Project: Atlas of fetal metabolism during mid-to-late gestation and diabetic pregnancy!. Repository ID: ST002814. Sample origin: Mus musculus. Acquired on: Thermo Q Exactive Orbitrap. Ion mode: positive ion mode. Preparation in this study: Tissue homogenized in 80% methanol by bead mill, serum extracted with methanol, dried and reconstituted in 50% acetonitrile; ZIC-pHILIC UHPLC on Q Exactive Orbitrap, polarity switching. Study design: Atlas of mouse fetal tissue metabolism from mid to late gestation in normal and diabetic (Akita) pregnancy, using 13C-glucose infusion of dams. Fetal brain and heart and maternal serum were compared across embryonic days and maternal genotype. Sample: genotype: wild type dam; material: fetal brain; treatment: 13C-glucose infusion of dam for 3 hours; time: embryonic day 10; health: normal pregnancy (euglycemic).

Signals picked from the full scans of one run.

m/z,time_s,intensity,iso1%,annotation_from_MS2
532.354,82,3.3e6,35,
590.360,82,1.8e6,-,
518.338,82,7.0e5,-,
504.323,85,1.3e8,31,
654.331,85,1.9e7,34,
487.296,85,3.7e6,33,
904.589,85,1.7e6,51,
294.860,85,1.2e6,41,
973.585,85,1.2e6,61,
72.703,85,1.1e6,-,
637.303,85,1.1e6,43,
990.613,85,1.1e6,66,
504.021,85,6.2e5,-,
672.342,85,6.1e5,-,
836.543,85,5.8e5,76,
812.543,85,4.7e5,44,
790.536,85,4.5e5,-,
445.970,85,4.2e5,-,
384.581,85,3.9e5,-,
72.814,85,3.5e5,-,
638.336,88,5.0e6,35,
806.568,88,2.5e6,58,
902.578,88,1.8e6,56,
351.242,88,1.3e6,57,
702.212,88,1.2e6,58,
628.194,88,1.1e6,56,
389.253,88,1.0e6,61,
441.787,88,9.2e5,41,
801.551,88,8.8e5,56,
470.420,88,8.2e5,-,
776.231,88,8.0e5,71,
830.569,88,7.4e5,56,
680.479,88,7.1e5,-,
290.189,88,5.9e5,-,
740.521,88,5.8e5,52,
764.521,88,5.5e5,45,
724.526,88,5.2e5,-,
621.309,88,5.1e5,-,
557.504,88,5.0e5,-,
527.336,88,4.8e5,-,
850.250,88,4.7e5,-,
851.251,88,4.5e5,-,
263.684,88,4.5e5,-,
554.175,88,4.1e5,-,
540.425,88,4.1e5,-,
583.377,88,3.7e5,86,
716.521,88,3.4e5,-,
742.636,88,3.1e5,-,
742.537,88,3.0e5,-,
502.316,91,1.8e7,29,C29H44NO6+
760.583,91,1.4e7,43,PC 34:1; C42H82NO8P [M+H]+
576.410,91,1.4e7,33,
758.568,91,1.2e7,47,PC 34:2; C42H80NO8P [M+H]+
620.436,91,1.1e7,31,C32H62NO10+
768.568,91,1.1e7,49,
664.462,91,7.5e6,34,C34H66NO11+
782.568,91,5.7e6,50,
734.567,91,5.6e6,45,
784.583,91,5.3e6,45,
338.341,91,5.2e6,26,
708.488,91,4.4e6,39,
786.600,91,4.3e6,45,
706.537,91,3.6e6,47,
730.537,91,3.3e6,44,
808.583,91,3.2e6,53,
756.552,91,3.0e6,51,
918.576,91,2.9e6,68,
752.515,91,2.6e6,49,
810.599,91,2.6e6,41,
485.289,91,2.4e6,38,
384.771,91,2.3e6,41,
256.850,91,1.8e6,40,
704.521,91,1.8e6,46,
300.199,91,1.4e6,27,
391.284,91,1.3e6,20,
796.541,91,1.2e6,42,
293.190,91,1.2e6,-,
836.615,91,9.8e5,59,
834.599,91,9.3e5,70,
600.467,91,8.3e5,-,
832.584,91,7.8e5,46,
376.342,91,7.5e5,-,
840.567,91,7.2e5,57,
512.415,91,7.0e5,-,
84.509,91,6.9e5,-,
556.441,91,6.7e5,-,
81.394,91,6.5e5,-,
429.301,91,6.3e5,59,
85.396,91,6.2e5,-,
84.285,91,6.2e5,-,
746.567,91,6.1e5,37,
434.779,91,5.8e5,-,
312.325,91,5.4e5,-,
419.315,91,5.4e5,-,
451.313,91,5.1e5,67,
744.552,91,5.1e5,-,
644.493,91,5.1e5,-,
628.498,91,5.0e5,-,
750.540,91,4.7e5,48,
526.361,91,4.6e5,94,
616.462,91,4.5e5,-,
728.521,91,4.5e5,-,
482.405,91,4.5e5,-,
688.520,91,4.3e5,-,
355.368,91,4.3e5,-,
718.537,91,3.9e5,-,
73.828,91,3.6e5,-,
916.560,91,3.6e5,-,
556.405,91,3.6e5,-,
672.524,91,3.6e5,-,
804.553,91,3.5e5,-,
452.394,91,3.5e5,-,
716.551,91,3.2e5,-,
84.396,91,3.1e5,-,
81.506,91,2.9e5,-,
532.384,94,1.4e7,30,
732.552,94,1.3e7,46,
488.357,94,1.2e7,29,
444.331,94,8.5e6,25,
619.613,94,4.8e6,48,
282.152,94,3.3e6,20,
591.581,94,2.6e6,42,
310.310,94,2.3e6,27,
766.553,94,1.5e6,55,
452.321,94,1.4e6,25,
780.553,94,1.3e6,47,
468.191,94,1.2e6,24,
593.597,94,1.2e6,52,
563.192,94,1.1e6,43,
450.378,94,1.0e6,-,
563.413,94,7.9e5,-,
617.597,94,7.5e5,39,
390.321,94,6.3e5,-,
754.537,94,6.1e5,58,
451.164,94,5.7e5,-,
468.389,94,5.6e5,-,
379.247,94,5.6e5,-,
271.226,94,5.6e5,-,
424.362,94,5.5e5,-,
325.321,94,5.1e5,-,
746.604,94,4.8e5,-,
584.472,94,4.7e5,-,
140.886,94,4.7e5,-,
678.505,94,4.5e5,-,
394.352,94,4.3e5,-,
286.237,94,4.0e5,-,
589.565,94,3.9e5,-,
794.567,94,3.9e5,-,
441.328,94,3.7e5,-,
776.575,94,3.7e5,-,
91.286,94,3.7e5,-,
408.368,94,3.6e5,-,
484.384,94,3.4e5,-,
362.758,94,3.2e5,-,
544.362,94,3.2e5,-,
84.620,94,3.0e5,-,
432.237,94,2.9e5,-,
282.278,96,4.7e8,20,
563.550,96,2.3e8,40,
561.535,96,5.0e7,40,
299.305,96,2.8e7,19,C18H39N2O+
565.564,96,2.1e7,39,
297.289,96,1.7e7,20,
284.294,96,1.5e7,18,
400.305,96,7.3e6,24,
263.237,96,4.5e6,24,
559.519,96,4.4e6,32,
356.279,96,3.5e6,23,
265.252,96,2.3e6,18,
466.175,96,1.5e6,23,
279.159,96,1.0e6,-,
668.466,96,9.8e5,-,
336.310,96,9.3e5,-,
280.213,96,8.1e5,-,
245.226,96,6.9e5,-,
440.321,96,6.9e5,-,
292.284,96,6.5e5,-,
270.242,96,6.4e5,-,
500.378,96,5.7e5,-,
341.316,96,4.9e5,-,
323.305,96,4.8e5,-,
498.363,96,4.7e5,-,
354.336,96,4.0e5,-,
438.378,96,3.8e5,-,
368.300,96,3.8e5,-,
149.023,96,3.7e5,-,
352.305,96,3.5e5,-,
71.085,96,3.5e5,-,
558.421,96,3.5e5,-,
212.201,96,2.9e5,-,
320.315,96,2.9e5,-,
280.327,96,2.9e5,-,
280.263,99,1.3e8,20,
404.206,99,3.3e7,24,C22H30NO6+
537.535,99,3.0e7,38,C34H69N2O2+
256.263,99,2.6e7,17,
316.320,99,7.9e6,21,
387.179,99,7.8e6,26,
298.274,99,7.0e6,19,
404.219,99,4.3e6,27,
243.183,99,3.8e6,32,
535.519,99,3.4e6,39,
387.192,99,3.4e6,22,
282.402,99,3.0e6,18,
509.503,99,2.1e6,37,
384.295,99,1.3e6,-,
703.573,99,1.0e6,43,
282.215,99,9.4e5,-,
563.897,99,8.7e5,37,
70.569,99,8.6e5,-,
382.279,99,8.4e5,40,
442.337,99,8.2e5,-,
282.309,99,7.5e5,-,
380.336,99,7.4e5,-,
282.253,99,5.6e5,-,
485.357,99,5.1e5,-,
563.491,99,4.9e5,-,
308.279,99,4.6e5,-,
336.326,99,4.5e5,-,
83.085,99,4.4e5,-,
273.290,99,4.2e5,-,
300.289,99,4.2e5,-,
301.321,99,3.9e5,-,
269.211,99,3.7e5,-,
340.269,99,3.4e5,-,
348.310,99,3.4e5,-,
316.284,102,7.5e6,21,C18H38NO3+
278.248,102,7.0e6,20,
296.258,102,6.5e6,20,
314.268,102,5.6e6,19,
312.253,102,2.8e6,17,
228.232,102,2.1e6,14,
420.201,102,1.7e6,27,
283.117,102,1.3e6,13,
292.227,102,1.2e6,24,
403.175,102,1.2e6,30,
511.519,102,1.2e6,44,
309.226,102,1.2e6,-,
288.253,102,1.1e6,-,
282.344,102,1.0e6,-,
324.237,102,9.9e5,-,
219.187,102,9.3e5,-,
563.513,102,9.3e5,-,
481.472,102,8.5e5,34,
308.221,102,7.7e5,-,
282.244,102,7.0e5,-,
247.242,102,6.9e5,-,
272.185,102,6.5e5,-,
295.274,102,5.3e5,-,
267.122,102,5.3e5,-,
325.248,102,4.6e5,-,
72.044,102,3.1e5,-,
242.211,102,2.9e5,-,
368.264,102,2.9e5,-,
288.289,105,3.3e7,18,
294.242,105,3.8e6,19,
419.169,105,2.8e6,26,
282.224,105,2.4e6,21,
436.196,105,1.9e6,22,
310.237,105,1.8e6,17,
326.253,105,1.4e6,-,
328.247,105,1.1e6,-,
200.201,105,1.0e6,-,
242.175,105,1.0e6,-,
401.159,105,9.3e5,-,
280.142,105,8.8e5,-,
198.185,105,8.3e5,-,
524.370,105,8.3e5,34,
228.196,105,7.0e5,-,
307.237,105,6.7e5,-,
266.196,105,6.7e5,-,
280.209,105,6.4e5,-,
274.083,105,5.9e5,-,
301.312,105,5.8e5,-,
283.330,105,4.8e5,-,
279.093,105,4.6e5,-,
200.164,105,4.3e5,-,
249.169,105,4.2e5,-,
214.180,105,4.0e5,-,
292.240,105,3.6e5,-,
254.248,105,3.5e5,-,
290.211,105,3.1e5,-,
191.164,105,3.0e5,-,
119.048,105,2.9e5,-,
255.159,105,2.9e5,-,
171.101,105,2.9e5,-,
258.279,108,6.9e6,17,
163.133,108,2.8e6,-,
282.266,108,2.2e6,-,
251.185,108,2.1e6,13,
186.149,108,2.1e6,-,
496.339,108,1.9e6,26,
276.232,108,1.1e6,-,
180.159,108,8.8e5,-,
282.341,108,8.2e5,-,
330.263,108,7.3e5,-,
280.312,108,6.9e5,-,
282.248,108,6.7e5,-,
360.201,108,6.4e5,-,
520.339,108,5.3e5,-,
191.128,108,3.8e5,-,
123.080,108,3.4e5,-,
522.355,108,3.1e5,-,
268.211,108,3.0e5,-,
248.164,108,3.0e5,-,
418.185,108,3.0e5,-,
230.248,111,1.5e7,13,
212.164,111,9.9e5,-,
171.149,111,9.5e5,-,
244.191,111,7.6e5,-,
109.101,111,5.3e5,-,
224.164,111,4.6e5,-,
264.208,111,4.4e5,-,
469.175,111,3.8e5,-,
215.128,111,3.3e5,-,
241.191,113,1.0e7,13,
172.133,113,1.0e7,9,C9H18NO2+
229.191,113,3.6e6,12,
170.154,113,1.8e6,-,
135.101,113,1.7e6,-,
193.143,113,1.3e6,-,
188.164,113,1.1e6,-,
210.170,113,8.9e5,-,
221.164,113,8.7e5,-,
155.106,113,7.4e5,-,
221.170,113,7.3e5,-,
182.154,113,5.8e5,-,
152.128,113,5.3e5,-,
210.149,113,4.4e5,-,
434.180,113,3.8e5,-,
190.144,116,2.6e6,-,
215.175,116,1.4e6,-,
158.117,116,1.4e6,-,
282.148,116,8.7e5,-,
192.159,119,9.6e8,10,Triisopropanolamine; C9H21NO3 [M+H]+
201.159,119,9.9e7,10,
174.149,119,9.8e6,10,
275.142,119,8.1e6,-,C12H23N2O3S+
184.133,119,6.9e6,-,
256.130,119,4.3e6,-,
302.196,119,2.6e6,-,
193.157,119,2.2e6,-,
156.138,119,1.8e6,-,
193.155,119,1.4e6,-,
142.122,119,6.5e5,-,
558.452,119,5.3e5,-,
216.159,119,5.0e5,-,
239.148,119,4.7e5,-,
139.111,119,3.7e5,-,
185.117,119,3.0e5,-,
218.138,119,2.9e5,-,
100.076,122,2.7e6,-,
192.191,122,1.9e6,-,
247.166,122,1.2e6,-,
217.172,122,6.6e5,-,
218.156,122,5.5e5,-,
310.222,122,3.8e5,-,
192.136,122,2.8e5,-,
200.145,125,6.5e6,12,
187.144,125,2.6e6,-,
171.113,125,1.7e6,-,C8H15N2O2+
199.149,125,1.6e6,-,
282.331,125,9.3e5,-,
327.336,125,7.3e5,-,
282.399,125,5.7e5,-,
304.260,125,5.1e5,22,
146.117,128,7.8e5,-,C7H16NO2+
114.092,128,7.6e5,-,
342.311,128,2.9e5,-,
462.297,131,5.5e5,-,
385.342,131,3.2e5,-,
313.321,131,3.1e5,-,
151.096,131,2.8e5,-,
198.052,134,9.1e6,5,
181.026,134,5.0e6,5,
222.052,134,6.3e5,-,
156.102,134,3.7e5,-,
282.326,134,3.3e5,-,
170.117,137,1.4e6,-,C9H16NO2+
208.154,137,9.7e5,8,
381.297,137,3.8e5,27,
173.128,137,3.3e5,-,
298.096,140,1.2e6,19,
120.056,143,3.1e5,-,
223.117,150,9.0e5,10,
240.144,150,6.3e5,11,
190.107,150,3.1e5,16,C8H16NO4+
123.055,156,5.1e6,6,C6H6N2O [M+H]+
144.982,156,3.3e6,4,
202.180,156,2.3e6,11,
233.915,156,5.4e5,-,
235.913,156,4.9e5,-,
244.263,156,2.8e5,17,
153.066,162,9.8e5,9,
188.128,166,2.1e6,10,
246.170,166,4.1e5,-,
309.326,166,3.5e5,20,
148.133,178,3.4e5,9,
232.154,181,3.8e6,18,C11H22NO4+
234.161,181,1.2e6,13,
